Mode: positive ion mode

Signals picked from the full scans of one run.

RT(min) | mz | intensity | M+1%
2.05 | 133.110 | 7.6e1 | -
2.11 | 346.120 | 1.4e2 | -
2.13 | 334.171 | 8.4e1 | -
2.16 | 229.161 | 1.1e2 | 15
2.16 | 141.966 | 7.3e1 | -
2.22 | 141.962 | 7.1e1 | -
2.27 | 203.144 | 8.2e1 | -
2.33 | 141.964 | 7.5e1 | -
2.39 | 217.163 | 7.8e1 | -
2.46 | 247.137 | 1.1e2 | -
2.55 | 167.096 | 1.9e2 | -
2.55 | 121.090 | 1.3e2 | -
2.55 | 131.054 | 7.6e1 | -
2.56 | 434.173 | 7.0e1 | -
2.58 | 137.064 | 6.7e1 | -
2.61 | 368.107 | 8.0e1 | -
2.64 | 384.124 | 1.3e2 | -
2.67 | 281.159 | 1.4e2 | -
2.71 | 404.159 | 9.0e1 | -
2.71 | 220.125 | 4.0e2 | -
2.72 | 141.965 | 6.6e1 | -
2.73 | 219.141 | 2.5e2 | -
2.74 | 141.963 | 6.5e1 | -
2.77 | 404.163 | 8.9e1 | -
2.85 | 203.147 | 1.5e2 | -
2.85 | 219.057 | 1.5e2 | -
2.87 | 233.160 | 8.6e1 | -
2.90 | 235.152 | 7.7e1 | -
2.90 | 231.177 | 6.9e1 | -
2.92 | 474.182 | 7.1e2 | 26
2.93 | 350.080 | 6.8e1 | -
2.93 | 319.147 | 7.1e1 | -
3.04 | 298.106 | 1.5e2 | -
3.05 | 501.135 | 2.4e2 | -
3.09 | 253.129 | 6.9e1 | -
3.10 | 235.150 | 3.6e2 | -
3.11 | 229.161 | 9.5e1 | -
3.14 | 448.202 | 8.4e2 | 25
3.20 | 205.102 | 4.3e2 | -
3.20 | 189.080 | 1.5e2 | -
3.20 | 188.072 | 6.6e2 | -
3.20 | 593.205 | 1.4e2 | -
3.24 | 307.179 | 1.5e2 | -
3.26 | 561.251 | 1.7e2 | -
3.30 | 359.236 | 1.2e2 | -
3.34 | 265.163 | 8.9e1 | -
3.35 | 231.177 | 2.8e2 | -
3.36 | 730.176 | 9.4e1 | -
3.46 | 787.244 | 8.0e1 | -
3.50 | 611.171 | 1.7e2 | 31
3.59 | 563.149 | 1.3e2 | 32
3.60 | 582.164 | 2.3e3 | 25
3.60 | 1161.311 | 3.8e2 | -
3.60 | 580.149 | 1.6e2 | -
3.60 | 613.151 | 1.2e2 | 44
3.60 | 608.119 | 8.1e1 | 50
3.60 | 1742.447 | 7.5e1 | -
3.61 | 579.140 | 1.1e2 | -
3.61 | 607.620 | 6.3e1 | -
3.62 | 436.185 | 1.3e2 | -
3.63 | 438.199 | 1.5e2 | 25
3.64 | 177.063 | 1.4e2 | 11
3.66 | 449.123 | 8.7e1 | -
3.66 | 467.129 | 8.3e1 | -
3.71 | 141.963 | 6.8e1 | -
3.71 | 401.166 | 6.2e1 | -
3.75 | 141.965 | 7.6e1 | -
3.76 | 408.190 | 1.1e2 | -
3.78 | 595.173 | 3.2e2 | 34
3.78 | 265.164 | 9.9e1 | -
3.81 | 582.163 | 2.4e3 | -
3.83 | 727.222 | 1.4e2 | -
3.84 | 406.176 | 1.1e2 | 24
3.85 | 408.190 | 1.3e2 | -
3.86 | 583.169 | 6.1e2 | 24
3.86 | 1161.307 | 4.1e2 | 57
3.86 | 563.150 | 2.1e2 | 32
3.86 | 580.154 | 2.0e2 | -
3.86 | 613.152 | 1.8e2 | -
3.86 | 1741.454 | 1.3e2 | 71
3.86 | 1214.210 | 7.3e1 | 110
3.86 | 634.070 | 7.1e1 | -
3.86 | 245.193 | 1.9e2 | -
3.86 | 579.144 | 1.2e2 | -
3.87 | 1145.313 | 2.2e2 | 78
3.88 | 566.167 | 2.4e3 | 25
3.88 | 547.156 | 2.1e2 | 29
3.89 | 233.090 | 1.0e2 | -
3.90 | 723.100 | 9.7e1 | -
3.92 | 1274.250 | 8.3e1 | 97
3.92 | 612.175 | 3.2e3 | 25
3.92 | 1221.332 | 2.1e2 | -
3.92 | 643.168 | 1.5e2 | -
3.92 | 665.086 | 1.3e2 | 26
3.93 | 449.115 | 2.3e2 | 28
3.93 | 610.165 | 2.1e2 | -
3.93 | 664.084 | 1.4e2 | -
3.93 | 609.157 | 1.3e2 | -
3.94 | 515.147 | 1.3e2 | -
3.97 | 757.228 | 1.3e2 | 44
3.97 | 727.213 | 7.7e1 | -
3.98 | 291.184 | 9.3e1 | -
3.98 | 422.172 | 6.8e1 | -
3.99 | 582.169 | 6.2e1 | -
4.00 | 595.175 | 6.1e2 | 33
4.00 | 141.964 | 7.7e1 | -
4.01 | 337.070 | 1.1e2 | -
4.02 | 209.159 | 1.3e2 | -
4.06 | 566.166 | 2.1e3 | 26
4.06 | 245.196 | 2.3e2 | -
4.07 | 245.192 | 1.7e2 | -
4.08 | 787.245 | 1.2e2 | -
4.08 | 728.225 | 8.0e1 | -
4.08 | 1069.139 | 6.7e1 | -
4.08 | 340.081 | 7.3e2 | -
4.08 | 730.055 | 1.9e2 | 64
4.08 | 434.023 | 8.5e1 | -
4.10 | 611.171 | 2.4e2 | 25
4.12 | 448.114 | 1.2e2 | -
4.13 | 449.111 | 2.1e3 | 32
4.14 | 618.076 | 8.1e1 | 57
4.15 | 565.136 | 6.4e3 | -
4.15 | 547.152 | 3.5e2 | 28
4.15 | 1129.316 | 2.3e2 | 66
4.15 | 1693.473 | 1.6e2 | 87
4.16 | 566.167 | 3.1e3 | 24
4.16 | 1183.224 | 9.0e1 | 55
4.16 | 592.126 | 7.0e1 | 50
4.19 | 181.053 | 6.9e1 | -
4.21 | 611.174 | 7.5e1 | -
4.23 | 493.144 | 1.1e2 | -
4.24 | 757.233 | 6.5e1 | -
4.25 | 237.199 | 7.0e1 | -
4.26 | 236.187 | 4.8e2 | -
4.28 | 596.180 | 3.8e3 | 23
4.28 | 433.123 | 4.0e2 | -
4.28 | 1242.251 | 1.4e2 | 93
4.28 | 649.087 | 1.4e2 | -
4.28 | 1784.497 | 6.6e1 | -
4.29 | 433.119 | 3.8e2 | -
4.29 | 649.095 | 1.4e2 | 35
4.30 | 648.091 | 1.8e2 | -
4.30 | 617.156 | 6.9e1 | -
4.30 | 552.321 | 6.5e1 | -
4.34 | 480.230 | 8.1e2 | 22
4.36 | 741.215 | 7.8e1 | -
4.38 | 179.076 | 1.2e2 | -
4.38 | 810.127 | 7.2e1 | -
4.39 | 565.164 | 3.3e2 | -
4.39 | 566.175 | 1.1e2 | -
4.40 | 757.207 | 6.0e3 | 48
4.41 | 787.221 | 4.4e3 | 34
4.41 | 463.133 | 2.1e2 | -
4.42 | 626.192 | 3.8e3 | 24
4.42 | 482.248 | 3.1e2 | -
4.42 | 1303.280 | 7.6e1 | -
4.43 | 678.104 | 1.4e2 | -
4.43 | 679.109 | 1.2e2 | -
4.44 | 627.648 | 7.2e1 | -
4.46 | 480.230 | 8.0e2 | 27
4.48 | 579.183 | 9.9e1 | -
4.49 | 737.091 | 7.4e1 | -
4.49 | 611.179 | 6.3e1 | -
4.49 | 141.966 | 6.2e1 | -
4.50 | 482.246 | 1.6e2 | -
4.51 | 801.240 | 8.4e1 | -
4.52 | 683.155 | 1.1e3 | 34
4.52 | 653.148 | 1.9e2 | 33
4.52 | 596.177 | 1.2e2 | -
4.53 | 715.149 | 8.6e1 | -
4.56 | 433.121 | 6.8e2 | -
4.56 | 434.130 | 1.8e2 | -
4.58 | 609.190 | 6.5e1 | -
4.59 | 787.220 | 1.7e2 | 43
4.63 | 347.176 | 9.7e1 | -
4.63 | 163.139 | 6.8e1 | -
4.63 | 339.079 | 4.0e2 | -
4.65 | 503.198 | 1.0e3 | 31
4.65 | 311.136 | 2.7e2 | -
4.65 | 341.148 | 2.4e2 | -
4.65 | 323.137 | 2.1e2 | 20
4.65 | 538.241 | 1.6e2 | -
4.65 | 520.203 | 1.2e2 | -
4.65 | 358.152 | 8.0e1 | -
4.65 | 137.065 | 6.2e1 | -
4.66 | 757.209 | 5.6e2 | 36
4.66 | 593.162 | 1.8e2 | 31
4.67 | 625.181 | 6.5e1 | -
4.68 | 787.219 | 1.4e2 | -
4.68 | 147.050 | 1.0e2 | -
4.71 | 463.132 | 7.8e2 | 23
4.73 | 449.118 | 3.9e2 | 24
4.74 | 831.251 | 6.9e1 | -
4.74 | 339.085 | 1.8e2 | 17
4.74 | 655.202 | 8.8e1 | -
4.76 | 479.130 | 1.0e2 | -
4.76 | 141.965 | 8.4e1 | -
4.77 | 321.069 | 1.9e2 | -
4.85 | 801.229 | 8.3e3 | 33
4.85 | 741.208 | 7.3e3 | 33
